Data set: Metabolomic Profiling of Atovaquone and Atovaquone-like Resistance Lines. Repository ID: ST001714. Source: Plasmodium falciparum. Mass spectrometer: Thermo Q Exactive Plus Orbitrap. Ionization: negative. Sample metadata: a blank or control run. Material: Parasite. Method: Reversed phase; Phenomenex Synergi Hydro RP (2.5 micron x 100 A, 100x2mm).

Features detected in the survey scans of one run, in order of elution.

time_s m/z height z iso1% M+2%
1206 481.328 5.4e4 - - -
1207 371.292 2.8e5 1 25 -
1207 377.258 1.5e5 - - -
1207 449.303 1.3e5 - - -
1207 449.081 7.6e4 - - -
1207 417.253 5.8e4 - - -
1207 461.303 5.7e4 - - -
1207 467.244 5.5e4 - - -
1208 353.281 3.4e5 1 22 -
1208 441.297 1.2e5 1 26 -
1208 441.334 1.0e5 - - -
1208 580.433 7.9e4 1 39 -
1208 341.281 6.5e4 - - -
1208 455.350 5.9e4 - - -
1208 485.233 2.2e5 1 23 -
1208 416.277 1.1e5 - - -
1209 487.248 2.5e5 1 27 -
1209 418.293 1.8e5 - - -
1209 355.297 1.3e5 1 22 -
1209 334.239 1.0e5 1 23 -
1209 444.308 1.0e5 - - -
1209 443.349 5.9e4 - - -
1210 493.962 2.5e5 - - -
1210 371.256 1.4e5 1 19 -
1210 361.250 1.2e5 1 25 -
1210 420.264 7.2e4 - - -
1210 988.931 6.9e4 - - -
1210 436.290 5.1e4 - - -
1211 348.276 7.8e4 - - -
1212 255.208 7.7e4 - - -
1212 556.470 7.6e4 - - -
1212 408.276 7.2e4 - - -
1212 305.176 6.9e4 - - -
1212 257.176 5.2e4 - - -
1212 384.232 5.1e4 - - -
1212 399.287 3.5e5 1 23 6
1212 465.334 1.1e5 1 29 -
1212 466.365 1.0e5 1 30 -
1212 262.181 9.5e4 - - -
1212 407.269 5.3e4 - - -
1213 473.396 9.1e4 - - -
1213 375.236 6.9e4 - - -
1214 376.232 1.4e5 1 14 -
1214 339.266 1.1e5 1 22 -
1214 457.402 8.6e4 1 30 -
1214 465.297 7.9e4 1 28 -
1214 529.347 6.9e4 - - -
1214 437.339 2.2e5 1 28 -
1215 297.153 1.3e5 1 17 -
1215 335.211 1.1e5 1 19 35
1215 285.207 7.8e4 - - -
1215 382.297 5.0e4 - - -
1216 288.218 2.0e5 1 16 -
1216 375.266 2.3e5 - - -
1216 416.358 6.8e4 - - -
1218 405.314 1.4e5 1 19 -
1218 674.567 7.5e4 1 44 -
1218 630.560 6.7e4 1 44 -
1218 376.269 6.7e4 - - -
1219 481.401 3.4e5 1 32 5
1219 340.213 3.1e5 1 19 -
1219 280.192 2.0e5 1 16 -
1219 397.308 1.7e5 1 25 -
1219 411.323 1.3e5 1 26 -
1219 409.344 9.0e4 1 24 -
1219 433.308 8.5e4 - - -
1219 320.223 8.3e4 1 22 -
1219 378.229 8.1e4 1 24 -
1219 423.287 7.9e4 1 27 -
1219 338.290 6.9e4 - - -
1219 366.265 6.3e4 - - -
1219 414.334 6.6e4 - - -
1221 359.256 2.9e5 1 18 -
1221 408.259 1.1e5 1 14 -
1221 447.323 6.3e4 - - -
1221 407.262 5.2e4 - - -
1222 378.338 5.8e4 1 25 -
1223 518.960 1.5e5 - - -
1223 298.239 8.9e4 1 17 -
1223 523.376 4.9e4 - - -
1224 269.212 2.8e5 1 19 -
1224 254.249 1.7e5 1 17 -
1224 419.293 1.4e5 - - -
1224 463.301 1.3e5 1 24 -
1224 477.334 9.5e4 1 28 -
1224 462.305 6.4e4 - - -
1226 401.258 2.0e5 1 26 30
1226 298.203 1.9e5 1 17 -
1226 358.280 1.2e5 - - -
1226 415.354 3.5e5 1 26 -
1226 309.174 3.3e5 1 13 -
1226 431.341 7.2e4 - - -
1226 316.250 5.1e4 - - -
1226 403.237 5.0e4 - - -
1227 427.282 1.7e5 1 23 9
1227 385.344 1.8e5 1 25 -
1229 328.250 2.5e5 1 19 -
1229 376.323 8.0e4 1 27 -
1229 348.255 4.9e4 - - -
1229 361.263 2.5e5 1 21 32
1229 325.286 2.5e5 1 21 -
1229 744.954 2.4e5 1 16 -
1229 401.302 1.2e5 1 25 -
1229 487.249 9.8e4 1 26 -
1229 418.292 9.2e4 - - -
1229 498.428 8.7e4 - - -
1229 279.164 8.7e4 - - -
1229 397.380 8.2e4 1 29 -
1229 413.339 7.3e4 1 26 -
1229 582.449 5.2e4 1 34 -
1230 421.308 2.1e5 1 28 -
1230 433.357 1.2e5 1 24 35
1230 412.271 9.7e4 1 26 -
1230 443.349 7.6e4 1 24 -
1230 395.365 6.6e4 1 24 -
1231 386.292 3.0e5 1 24 -
1232 414.287 4.9e4 - - -
1233 526.459 9.4e4 1 31 -
1233 389.282 8.6e4 1 38 -
1233 373.271 7.6e4 1 18 -
1233 311.169 3.2e5 1 21 5
1233 271.228 2.4e5 1 16 -
1233 471.381 1.5e5 1 28 -
1233 361.271 7.6e4 - - -
1233 326.271 6.1e4 - - -
1234 365.281 1.9e5 1 24 -
1234 543.959 6.5e4 - - -
1234 447.336 5.7e4 1 24 -
1234 379.297 5.7e4 1 23 -
1235 353.201 1.7e5 1 16 -
1235 421.381 1.5e5 1 31 -
1235 451.355 1.2e5 1 27 -
1235 467.349 1.1e5 1 28 -
1235 281.224 9.8e4 1 20 -
1235 466.365 8.4e4 1 29 -
1235 368.245 5.5e4 - - -
1238 345.276 3.1e5 1 21 -
1238 449.303 2.4e5 1 25 -
1238 481.402 2.2e5 1 33 -
1238 293.187 2.0e5 1 16 -
1238 441.334 1.9e5 - - -
1238 485.279 5.6e4 1 31 28
1238 413.375 3.5e5 1 24 -
1238 399.360 2.2e5 1 26 -
1238 296.223 2.2e5 1 18 -
1238 493.365 5.5e4 1 30 -
1238 331.241 5.5e4 - - -
1238 375.249 5.4e4 1 34 -
1239 519.400 7.3e4 1 27 -
1240 568.506 1.8e5 1 38 -
1240 359.256 1.7e5 1 18 -
1240 397.227 8.6e4 1 21 -
1240 542.454 6.3e4 1 35 -
1240 475.262 1.9e5 1 28 -
1241 411.360 5.3e4 1 27 -
1242 428.314 2.3e5 1 24 -
1242 510.428 5.2e4 - - -
1243 428.350 2.8e5 1 24 -
1243 407.328 6.3e4 1 29 -
1244 258.208 1.8e5 1 16 -
1244 364.233 6.6e4 - - -
1244 404.306 5.7e4 - - -
1244 367.297 8.2e4 1 22 -
1245 433.309 3.4e5 1 21 12
1245 476.320 3.2e5 - - -
1245 334.239 1.4e5 1 21 -
1245 453.296 1.1e5 1 23 -
1245 407.269 9.2e4 1 17 32
1245 405.289 8.3e4 1 16 24
1245 342.265 8.0e4 1 21 -
1245 432.313 7.3e4 - - -
1245 794.952 1.1e5 1 16 -
1246 415.355 3.1e5 1 25 -
1246 380.281 5.4e4 - - -
1247 413.303 1.8e5 1 24 -
1247 357.276 1.3e5 1 22 -
1247 531.400 5.4e4 1 27 -
1247 250.145 3.7e5 1 16 -
1247 390.248 2.3e5 1 15 -
1247 389.252 1.1e5 1 14 33
1247 339.302 1.0e5 1 21 -
1247 483.381 1.0e5 1 25 -
1247 658.592 5.5e4 1 35 -
1249 701.603 6.2e4 - - -
1249 400.307 2.6e5 1 24 -
1249 702.599 1.2e5 1 42 -
1249 265.181 9.0e4 1 18 -
1249 262.181 8.6e4 1 16 -
1249 389.258 5.8e4 - - -
1250 429.370 2.0e5 1 26 -
1250 354.265 1.3e5 1 20 -
1250 324.255 9.0e4 1 24 -
1250 376.263 8.3e4 1 18 34
1250 449.352 5.3e4 1 26 -
1251 512.444 2.3e5 1 30 -
1251 505.384 6.0e4 - - -
1251 265.127 5.2e4 - - -
1252 554.527 6.0e4 1 40 -
1252 320.200 1.9e5 1 17 32
1252 330.229 9.2e4 1 18 -
1252 291.197 8.2e4 1 20 -
1252 511.375 7.6e4 1 28 -
1253 372.276 6.9e4 1 20 -
1254 432.385 1.3e5 1 32 -
1254 476.363 6.9e4 1 23 30
1254 388.268 2.3e5 1 12 38
1254 568.470 1.8e5 1 38 -
1254 373.263 5.7e4 1 29 33
1255 365.243 1.9e5 1 19 -
1255 355.297 1.6e5 1 23 -
1255 567.486 9.5e4 1 32 -
1255 319.216 7.0e4 - - -
1256 397.308 2.2e5 1 24 -
1256 344.259 9.2e4 - - -
1256 653.302 3.0e5 1 37 8
1258 518.403 1.7e5 - - -
1258 269.212 1.0e5 1 18 -
1258 484.376 6.6e4 1 29 -
1258 476.396 5.6e4 - - -
1260 270.208 1.3e5 1 17 -
1261 469.402 9.7e4 1 28 -
1261 610.590 6.3e4 1 40 -
1262 376.263 1.1e5 1 23 33
1262 361.250 7.5e4 1 25 -
1263 299.234 3.2e5 1 18 -
1263 493.329 1.2e5 1 27 -
1263 386.292 5.7e4 1 24 19
1263 554.491 5.5e4 1 34 -
1265 528.475 1.5e5 1 32 -
1265 469.365 1.4e5 1 25 -
1265 271.228 1.1e5 1 17 -
1265 281.174 1.0e5 1 17 -
1265 261.188 9.0e4 - - -
1265 337.236 8.3e4 - - -
1265 510.428 7.8e4 1 26 -
1265 574.466 1.4e5 - - -
1267 575.462 2.9e5 1 30 5
1267 531.455 1.9e5 1 32 15
1267 317.251 1.7e5 1 16 -
1267 471.417 6.0e4 1 29 -
1267 551.441 5.0e4 - - -
1267 455.386 1.9e5 1 27 -
1267 433.309 1.1e5 - - -
1267 319.228 9.2e4 1 22 -
1267 477.316 8.2e4 1 22 -
1267 306.208 6.7e4 1 22 -
1268 378.248 2.6e5 1 15 -
1268 334.241 1.6e5 1 14 11
1268 377.252 1.2e5 1 12 32
1268 416.302 5.2e4 1 22 -
1269 337.206 1.3e5 1 18 -
1269 354.227 5.3e4 1 18 -
1269 290.176 1.7e5 1 16 -
1269 453.334 6.7e4 1 27 -
1270 495.379 1.1e5 1 24 -
1270 474.396 1.0e5 - - -
1271 554.454 8.6e4 1 32 -
1271 518.403 2.1e5 - - -
1272 626.385 8.6e4 1 37 -
1272 307.195 7.7e4 1 19 -
1273 297.244 1.6e5 1 21 -
1273 632.484 8.5e4 1 33 -
1274 339.200 1.5e5 1 19 -
1274 361.188 6.3e4 - - -
1275 427.318 1.2e5 1 25 -
1275 269.212 1.1e5 1 16 -
1275 415.318 2.8e5 1 25 4
1275 391.274 1.1e5 1 19 30
1276 395.365 1.2e5 1 26 -
1277 337.286 1.1e5 1 23 -
1277 373.263 5.4e4 1 21 28
1280 471.381 2.2e5 1 26 5
1280 596.574 1.2e5 1 38 7
1280 299.259 1.2e5 1 19 -
1280 381.232 7.6e4 1 20 -
1280 447.336 6.0e4 1 24 30
1280 339.302 5.7e4 1 25 -
1280 403.318 5.3e4 - - -
1280 472.412 6.4e4 1 27 -
1280 492.407 5.7e4 - - -
1281 421.308 7.1e4 1 25 -
1282 488.412 3.6e5 - - -
1282 509.394 3.5e5 1 30 4
1282 855.789 2.0e5 1 60 14
1282 877.771 1.9e5 1 50 16
1282 523.379 1.2e5 1 25 10
1282 485.433 1.2e5 1 28 -
1282 547.430 1.1e5 1 25 -
1282 531.422 9.7e4 - - -
1282 654.542 5.3e4 1 30 -
1283 546.434 5.5e4 - - -
1284 373.271 7.0e4 1 22 -
1286 338.270 7.1e4 1 19 -
1286 432.385 5.3e4 1 32 -
1287 390.248 7.3e4 1 19 -
1288 495.378 1.7e5 1 22 -
1288 474.397 1.3e5 - - -
1288 455.422 1.3e5 1 28 -
1288 271.228 1.1e5 1 17 -
1288 346.241 1.1e5 1 16 9
1288 517.407 5.0e4 - - -
1289 428.313 8.2e4 1 22 -
1289 483.381 2.4e5 1 27 4
1289 411.324 8.6e4 1 27 -
1289 359.292 5.9e4 1 19 -
1291 413.303 1.7e5 1 24 -
1291 272.223 1.5e5 1 17 -
1291 452.386 7.8e4 1 26 -
1292 469.402 3.5e5 1 28 4
1292 354.265 2.3e5 1 21 -
1292 286.239 9.3e4 - - -
1292 460.290 4.9e4 1 19 -
1293 457.402 3.6e5 1 28 4
1293 351.222 5.3e4 1 17 -
1293 385.344 2.1e5 1 22 -
1295 382.297 3.1e5 1 22 -
1295 345.282 7.5e4 1 21 -
1295 343.297 4.9e4 1 23 -
1296 441.370 1.2e5 1 27 -
1296 417.326 5.9e4 1 26 -
1297 484.376 5.9e4 1 26 -
1298 429.370 9.0e4 - - -
1299 395.365 9.9e4 1 27 -
1300 526.459 1.9e5 1 37 6
1300 455.386 1.7e5 1 27 -
1302 415.355 2.1e5 1 25 -
1303 488.412 3.2e5 - - -
1303 547.430 1.1e5 1 29 -
1303 438.359 6.7e4 1 29 -
1303 546.434 5.5e4 - - -
1303 783.695 5.0e4 1 50 -
1304 509.393 3.4e5 1 27 4
1304 877.771 2.0e5 1 53 15
1304 355.297 1.7e5 1 23 -
1304 855.789 1.7e5 1 57 15
1304 523.378 1.2e5 1 26 11
1304 531.422 1.0e5 - - -
1304 759.666 5.2e4 1 59 -
1306 568.506 1.9e5 1 36 6
1306 281.249 1.1e5 1 21 -
1306 411.360 5.1e4 1 27 -
1307 455.422 7.3e4 1 31 -
1307 433.356 6.8e4 1 25 26
1308 528.475 1.2e5 1 35 -
1308 469.401 1.2e5 1 30 -
1310 443.386 6.7e4 - - -
1313 327.254 6.0e4 1 19 -
1313 459.381 4.9e4 1 27 -
1313 483.381 6.1e4 - - -
1315 313.079 8.3e4 - - -
1315 430.329 6.0e4 1 23 -
1317 387.323 2.0e5 1 25 3
1317 555.286 9.7e4 1 38 7
1317 579.307 8.2e4 1 29 -
1317 806.444 6.6e4 1 54 14
1319 340.250 1.5e5 1 22 -
1319 318.244 1.3e5 1 22 -
1319 469.438 1.0e5 1 27 -
1321 357.313 1.1e5 1 23 -
1321 540.475 7.3e4 1 31 -
1322 341.281 6.4e4 1 21 -
1324 526.459 1.5e5 1 32 5
1325 413.303 5.5e4 1 24 -
1327 462.335 6.9e4 1 30 -
1328 429.370 5.1e4 1 27 -
1329 377.295 6.3e4 1 24 32
1332 289.219 9.5e4 1 16 -
1332 309.205 7.3e4 1 16 -
1332 328.286 7.0e4 1 20 -
1332 427.355 5.0e4 1 25 -
1336 695.313 6.4e4 1 40 -
1339 445.357 6.2e4 1 28 32
1339 409.380 5.0e4 1 28 -
1340 452.386 1.5e5 1 30 5
1342 388.308 5.0e4 1 25 -
1345 337.323 6.6e4 1 22 -
